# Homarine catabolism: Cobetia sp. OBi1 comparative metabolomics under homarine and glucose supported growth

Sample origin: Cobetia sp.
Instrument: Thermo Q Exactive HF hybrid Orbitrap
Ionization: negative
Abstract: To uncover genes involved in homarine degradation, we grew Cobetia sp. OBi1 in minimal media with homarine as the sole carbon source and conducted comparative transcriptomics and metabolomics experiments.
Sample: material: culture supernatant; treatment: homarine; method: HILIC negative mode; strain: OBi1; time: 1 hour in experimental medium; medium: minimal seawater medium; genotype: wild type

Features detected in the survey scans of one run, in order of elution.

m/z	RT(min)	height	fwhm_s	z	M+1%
337.907	14.09	5.6e4	7	-	-
196.923	14.10	3.2e5	6	-	-
270.926	14.10	3.2e5	13	-	-
98.963	14.10	2.8e5	13	-	-
314.865	14.10	2.5e5	11	-	-
154.965	14.10	1.2e5	13	-	-
374.900	14.10	1.1e5	10	-	-
172.062	14.10	9.0e4	15	-	-
196.885	14.10	8.9e4	7	-	-
219.175	14.10	8.2e4	19	-	-
314.877	14.10	5.6e4	7	-	-
163.062	14.12	3.1e5	7	-	-
216.897	14.12	2.1e5	14	-	-
218.945	14.12	1.2e5	10	-	-
172.007	14.12	9.4e4	54	-	-
336.859	14.12	9.2e4	12	-	-
146.072	14.12	8.9e4	13	-	-
96.056	14.12	8.2e4	11	-	-
95.979	14.13	3.6e5	85	-	-
230.013	14.13	1.1e5	10	-	-
227.138	14.13	9.3e4	8	-	-
100.039	14.13	8.9e4	7	-	-
144.056	14.16	9.5e4	11	-	-
293.177	14.16	7.5e4	15	-	-
238.891	14.16	6.7e4	16	-	-
238.879	14.18	1.1e5	21	-	-
195.906	14.18	9.1e4	19	-	-
143.071	14.18	6.9e4	32	-	-
235.954	14.18	6.3e4	12	-	-
118.040	14.19	3.4e5	5	-	-
148.051	14.19	3.0e5	8	-	-
130.040	14.19	2.9e5	4	-	-
105.045	14.19	2.8e5	4	-	-
147.067	14.19	1.5e5	11	-	-
90.009	14.19	1.1e5	7	-	-
146.035	14.19	9.2e4	11	-	-
135.035	14.19	6.6e4	47	-	-
121.051	14.21	2.4e5	7	-	-
93.008	14.21	1.2e5	16	-	-
192.910	14.21	6.5e4	9	-	-
473.283	14.21	6.2e4	7	-	-
154.947	14.22	1.4e5	34	-	-
227.134	14.22	8.7e4	45	-	-
63.991	14.22	7.3e4	6	-	-
242.905	14.24	8.6e4	6	-	-
158.934	14.24	6.6e4	15	-	-
114.935	14.24	5.3e4	22	-	-
68.013	14.26	2.9e5	5	-	-
122.035	14.26	2.4e5	16	-	-
65.997	14.26	1.1e5	7	-	-
173.083	14.26	1.0e5	10	-	-
177.078	14.26	9.8e4	12	-	-
119.024	14.26	8.6e4	10	-	-
121.040	14.26	6.9e4	7	-	-
117.091	14.26	5.7e4	37	-	-
100.003	14.27	7.5e4	34	-	-
99.008	14.27	5.0e4	12	-	-
72.992	14.29	5.6e4	14	-	-
243.993	14.30	7.3e4	14	-	-
237.125	14.30	6.8e4	9	-	-
227.139	14.32	6.3e4	6	-	-
103.039	14.33	5.9e4	17	-	-
219.175	14.35	5.6e4	7	-	-
112.985	14.37	7.6e4	21	-	-
71.013	14.37	5.4e4	13	-	-
115.003	14.37	5.2e4	22	-	-
163.062	14.38	2.4e5	5	-	-
65.997	14.38	1.8e5	7	-	-
61.003	14.38	1.4e5	7	-	-
177.078	14.38	1.2e5	36	-	-
96.008	14.38	7.4e4	31	-	-
188.954	14.40	6.1e4	9	-	-
133.984	14.40	5.1e4	17	-	-
246.930	14.41	6.6e4	15	-	-
159.011	14.41	6.2e4	26	-	-
238.949	14.43	8.3e4	18	-	-
144.056	14.43	7.8e4	6	-	-
94.029	14.44	1.0e5	28	-	-
190.073	14.44	7.1e4	14	-	-
185.010	14.49	6.4e4	21	-	-
133.040	14.49	5.1e4	9	-	-
215.083	14.49	5.1e4	27	-	-
80.011	14.50	1.3e5	22	-	-
222.915	14.50	7.1e4	8	-	-
136.948	14.50	5.0e4	11	-	-
144.975	14.50	4.8e4	5	-	-
146.024	14.52	8.0e4	30	-	-
337.907	14.52	7.4e4	10	-	-
128.034	14.52	7.0e4	95	-	-
228.051	14.52	6.6e4	11	-	-
224.038	14.52	5.3e4	6	-	-
123.901	14.54	6.4e4	34	-	-
99.008	14.54	5.6e4	6	-	-
115.075	14.55	2.5e5	108	-	-
157.011	14.55	1.3e5	10	-	-
61.027	14.55	1.0e5	18	-	-
117.928	14.55	6.4e4	33	-	-
61.036	14.55	5.4e4	7	-	-
61.017	14.58	2.1e5	17	-	-
105.935	14.60	5.9e4	8	-	-
206.953	14.60	4.6e4	17	-	-
96.969	14.61	1.2e5	36	-	-
149.046	14.61	1.1e5	32	-	-
72.992	14.61	5.5e4	10	-	-
122.967	14.63	4.8e4	14	-	-
214.081	14.64	3.7e5	29	-	-
68.013	14.64	3.3e5	13	-	-
134.072	14.64	1.1e5	10	-	-
67.029	14.64	8.6e4	17	-	-
158.016	14.64	8.5e4	84	-	-
84.019	14.64	8.4e4	9	-	-
144.975	14.64	6.9e4	7	-	-
152.046	14.64	6.5e4	20	-	-
110.043	14.64	6.2e4	28	-	-
219.175	14.64	6.0e4	21	-	-
98.035	14.64	5.1e4	9	-	-
93.017	14.64	4.3e4	6	-	-
134.960	14.66	4.8e4	5	-	-
71.013	14.68	8.7e4	7	-	-
111.936	14.68	6.1e4	25	-	-
136.051	14.69	3.0e5	21	-	-
82.029	14.69	2.0e5	24	-	-
107.024	14.69	2.0e5	7	-	-
124.051	14.69	1.7e5	22	-	-
186.078	14.69	1.7e5	11	-	-
189.078	14.69	1.2e5	24	-	-
202.073	14.69	1.1e5	17	-	-
173.046	14.69	1.0e5	16	-	-
198.079	14.69	9.2e4	22	-	-
69.008	14.69	8.5e4	6	-	-
164.046	14.69	6.3e4	7	-	-
298.914	14.71	5.3e4	6	-	-
100.985	14.72	2.5e5	317	-	-
280.905	14.72	5.0e4	7	-	-
259.074	14.74	5.2e4	16	-	-
61.009	14.75	1.1e5	24	-	-
237.125	14.75	9.3e4	17	-	-
246.930	14.75	5.1e4	17	-	-
113.023	14.75	4.9e4	8	-	-
157.011	14.77	1.1e5	16	-	-
65.997	14.77	1.1e5	22	-	-
228.051	14.77	5.9e4	7	-	-
249.970	14.77	5.1e4	9	-	-
111.019	14.78	8.8e4	30	-	-
195.992	14.80	1.0e5	13	-	-
123.951	14.80	4.6e4	5	-	-
120.056	14.83	3.7e5	7	-	-
118.040	14.83	3.5e5	7	-	-
121.051	14.83	3.0e5	7	-	-
130.040	14.83	3.0e5	15	-	-
159.067	14.83	2.9e5	5	-	-
105.045	14.83	2.9e5	5	-	-
171.067	14.83	2.8e5	15	-	-
90.009	14.83	2.7e5	6	-	-
157.051	14.83	2.6e5	13	-	-
133.051	14.83	2.5e5	5	-	-
175.062	14.83	1.9e5	9	-	-
147.067	14.83	1.7e5	24	-	-
198.079	14.83	1.6e5	9	-	-
162.067	14.83	1.5e5	33	-	-
160.051	14.83	1.5e5	10	-	-
235.122	14.83	1.4e5	15	-	-
121.040	14.83	1.4e5	7	-	-
173.083	14.83	1.3e5	6	-	-
172.062	14.83	1.2e5	9	-	-
216.089	14.83	1.1e5	10	-	-
339.201	14.83	1.1e5	18	-	-
161.046	14.83	1.1e5	42	-	-
190.073	14.83	9.8e4	13	-	-
183.067	14.83	9.2e4	9	-	-
210.079	14.83	8.8e4	17	-	-
61.027	14.83	8.7e4	45	-	-
173.046	14.83	8.2e4	10	-	-
146.035	14.83	8.0e4	5	-	-
184.063	14.83	6.3e4	12	-	-
227.202	14.83	6.1e4	8	-	-
135.035	14.83	5.3e4	16	-	-
138.987	14.83	4.3e4	8	-	-
72.992	14.85	5.6e4	8	-	-
93.018	14.86	6.7e4	7	-	-
61.036	14.88	9.8e4	7	-	-
250.948	14.89	4.4e4	6	-	-
227.135	14.91	8.8e4	15	-	-
162.893	14.91	4.9e4	10	-	-
123.929	14.91	4.9e4	21	-	-
145.051	14.93	3.2e5	5	-	-
92.024	14.93	3.0e5	6	-	-
122.035	14.93	2.3e5	22	-	-
157.011	14.93	1.1e5	29	-	-
67.029	14.93	1.1e5	11	-	-
93.008	14.93	9.7e4	10	-	-
116.025	14.93	8.8e4	21	-	-
146.072	14.93	8.4e4	43	-	-
111.019	14.93	7.1e4	7	-	-
100.003	14.93	6.7e4	6	-	-
337.907	14.93	6.3e4	7	-	-
237.125	14.93	6.3e4	20	-	-
215.083	14.93	5.5e4	8	-	-
150.067	14.94	1.7e5	7	-	-
61.009	14.94	1.6e5	40	-	-
